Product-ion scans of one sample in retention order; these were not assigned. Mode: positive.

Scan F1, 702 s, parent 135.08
ProductMz|norm. int.
81.0453|18
82.0530|15
83.0246|29
84.0323|102
93.0452|999
94.0530|879
95.0608|37
100.0063|12
108.0559|18
108.0688|24
120.0559|15
135.0791|981

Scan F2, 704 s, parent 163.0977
ProductMz|norm. int.
81.0453|498
82.0531|652
95.0607|51
97.0761|16
98.0716|46
99.0557|14
120.0557|12
121.0760|19
122.0714|638
123.0792|999
136.0869|186
140.0818|111
146.0711|31
163.0976|796

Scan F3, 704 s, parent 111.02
ProductMz|norm. int.
84.0812|15
84.9460|14
88.0047|999
94.0656|50
96.0685|20
97.0099|766
98.9613|19
106.0150|60

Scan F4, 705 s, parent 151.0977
ProductMz|norm. int.
82.0655|10
83.0610|50
84.0562|42
85.0766|12
93.0450|28
95.0608|11
96.0561|9
97.0765|12
107.0609|12
109.0762|71
110.0715|484
111.0793|744
124.0869|148
134.0713|90
151.0976|999

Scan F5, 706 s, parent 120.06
ProductMz|norm. int.
79.0296|786
80.0375|63
93.0452|999
111.0561|12

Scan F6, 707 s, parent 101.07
ProductMz|norm. int.
76.0400|8
83.0243|36
83.0498|17
83.0607|33
84.0449|35
84.0687|148
84.0813|784
85.0526|17
86.0844|105
89.0025|34
101.0713|999

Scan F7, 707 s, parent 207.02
ProductMz|norm. int.
111.0916|10
115.9643|999
116.9719|27
133.9746|252
137.0822|92
138.9800|25
156.9906|64
157.0059|31
161.0823|44
165.0770|28
165.9909|176
179.0924|91
184.0014|305
192.1463|12

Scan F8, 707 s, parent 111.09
ProductMz|norm. int.
88.0047|999
94.0655|31
96.0687|18
97.0099|694
106.0151|52
111.0919|859

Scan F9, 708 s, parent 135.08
ProductMz|norm. int.
81.0453|17
82.0531|15
83.0244|24
84.0324|97
91.0009|23
93.0452|999
94.0530|853
95.0608|42
100.0061|16
108.0560|20
108.0685|27
109.0399|14
135.0791|942

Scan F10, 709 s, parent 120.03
ProductMz|norm. int.
75.0907|11
79.0297|790
80.0375|59
93.0452|999

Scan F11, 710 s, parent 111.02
ProductMz|norm. int.
78.9996|15
84.0810|16
88.0047|999
94.0655|62
96.0560|23
96.0685|23
97.0099|724
106.0153|57

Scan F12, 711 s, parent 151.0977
ProductMz|norm. int.
82.0658|14
83.0609|63
84.0562|31
85.0767|19
87.0045|45
93.0451|33
95.0607|16
96.0560|13
97.0764|14
107.0607|22
109.0763|91
110.0716|500
111.0794|798
113.9638|18
124.0870|126
131.9743|18
134.0713|113
151.0976|999

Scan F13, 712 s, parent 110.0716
ProductMz|norm. int.
77.9994|20
79.9416|8
83.9954|9
85.0074|12
87.0045|682
90.9483|16
93.0452|14
96.0097|117
110.0716|999

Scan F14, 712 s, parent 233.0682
ProductMz|norm. int.
96.9221|287
164.9195|71
164.9313|176
233.0684|999

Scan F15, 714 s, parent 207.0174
ProductMz|norm. int.
115.9643|999
116.9720|31
133.9746|246
138.9800|21
142.9750|14
156.9906|53
165.1136|13
165.9908|184
184.0014|278

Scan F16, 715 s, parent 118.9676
ProductMz|norm. int.
76.0019|29
76.9336|72
77.9338|149
85.0073|999
86.0092|40
89.0025|148
91.0547|497
94.0125|47
96.0104|57
98.0077|49
103.9562|37
105.0153|35
115.9645|45
118.9675|443

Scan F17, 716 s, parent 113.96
ProductMz|norm. int.
88.0052|13
90.0013|85
90.9482|302
91.0011|999
96.0812|17
97.0096|11
99.0066|46
100.0062|788
108.9585|14
109.0114|79
113.9639|215

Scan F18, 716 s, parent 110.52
ProductMz|norm. int.
77.9992|28
78.9994|13
84.9462|15
87.0046|429
88.0047|999
96.0098|44
97.0099|639
98.9616|22
106.0151|36

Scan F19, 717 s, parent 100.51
ProductMz|norm. int.
76.9335|43
86.9418|37
88.0045|35
89.0025|999
97.0099|21
98.0077|673

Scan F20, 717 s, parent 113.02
ProductMz|norm. int.
80.9957|13
88.9388|11
89.0025|183
90.0012|999
98.0077|154
99.0064|754
101.0111|19
102.9547|13
108.0116|58

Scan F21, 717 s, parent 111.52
ProductMz|norm. int.
78.9992|17
79.9971|11
88.0048|999
89.0024|459
97.0100|569
98.0076|289
98.9618|22
106.0151|34
107.0126|17

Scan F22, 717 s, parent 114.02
ProductMz|norm. int.
80.0350|67
80.9316|11
90.0013|89
90.9482|636
91.0011|999
99.0065|71
100.0063|822
108.9586|50
109.0114|54

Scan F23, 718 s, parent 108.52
ProductMz|norm. int.
77.0017|87
85.0074|172
86.0069|999
88.0048|75
88.9527|31
94.0127|18
95.0121|116
97.0099|79

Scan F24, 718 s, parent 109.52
ProductMz|norm. int.
77.9993|57
86.0069|52
87.0046|999
90.9481|21
96.0098|120

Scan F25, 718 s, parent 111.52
ProductMz|norm. int.
78.9993|11
88.0047|999
89.0024|518
97.0099|695
98.0076|389
98.9618|19
106.0152|48
107.0127|32

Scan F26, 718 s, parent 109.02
ProductMz|norm. int.
77.0017|96
84.0034|28
86.0069|999
88.0047|32
88.9528|32
89.0025|14
89.9512|26
95.0120|67
97.0099|14
98.0140|24

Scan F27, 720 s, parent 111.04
ProductMz|norm. int.
78.9995|15
84.9463|13
87.0046|33
88.0048|999
97.0100|684
98.9618|17
106.0151|50

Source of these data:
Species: Homo sapiens
Instrument: Q Exactive
Study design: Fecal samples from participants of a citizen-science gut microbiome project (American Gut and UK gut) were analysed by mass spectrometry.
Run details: method: Q Exactive; material: feces
Data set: AMG SeedGrant
